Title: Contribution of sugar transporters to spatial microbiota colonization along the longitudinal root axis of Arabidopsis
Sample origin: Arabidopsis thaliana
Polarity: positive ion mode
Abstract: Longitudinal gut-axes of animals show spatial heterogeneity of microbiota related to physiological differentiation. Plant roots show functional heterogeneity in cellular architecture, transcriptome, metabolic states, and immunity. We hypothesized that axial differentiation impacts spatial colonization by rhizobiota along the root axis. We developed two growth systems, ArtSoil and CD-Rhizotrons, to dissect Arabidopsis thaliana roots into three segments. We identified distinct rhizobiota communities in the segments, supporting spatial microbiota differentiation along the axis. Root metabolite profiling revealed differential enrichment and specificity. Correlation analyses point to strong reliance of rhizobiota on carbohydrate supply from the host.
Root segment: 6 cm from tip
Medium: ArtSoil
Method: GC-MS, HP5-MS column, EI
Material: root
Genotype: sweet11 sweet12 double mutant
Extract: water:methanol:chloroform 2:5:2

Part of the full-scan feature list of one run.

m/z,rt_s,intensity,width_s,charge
113.0,346,2.7e3,2,-
146.1,346,3.3e3,3,-
99.1,347,4.4e3,2,-
129.1,347,3.0e3,2,-
83.0,347,2.1e3,1,-
98.0,348,3.8e3,2,-
87.0,348,3.5e3,2,-
71.1,348,3.3e3,2,-
251.0,350,2.8e3,1,-
136.0,350,5.3e3,2,1
151.0,350,2.4e3,2,-
116.0,350,2.4e3,3,-
150.0,350,4.1e3,2,-
190.1,350,2.6e3,3,-
86.1,351,8.2e3,2,-
142.1,351,3.2e3,2,-
101.0,351,1.8e3,5,-
174.0,351,1.8e3,2,-
160.1,351,6.9e3,1,1
117.0,351,4.4e3,3,-
89.0,351,2.5e3,4,-
146.0,352,3.2e3,2,-
129.0,352,1.7e3,1,-
219.1,352,2.4e3,2,1
179.0,353,1.6e3,2,-
120.0,355,3.4e3,2,-
197.0,355,4.9e3,2,1
241.0,355,4.3e3,2,1
98.0,356,1.5e3,2,-
85.0,356,1.5e3,3,-
138.0,356,1.3e3,2,-
122.0,356,9.0e3,1,1
136.0,356,6.3e3,2,-
97.0,356,3.6e3,2,-
137.0,356,2.2e3,2,-
139.0,356,2.1e3,1,-
93.0,356,1.9e3,4,-
139.9,356,1.6e3,3,-
84.0,356,1.6e3,2,-
181.0,356,5.7e3,2,1
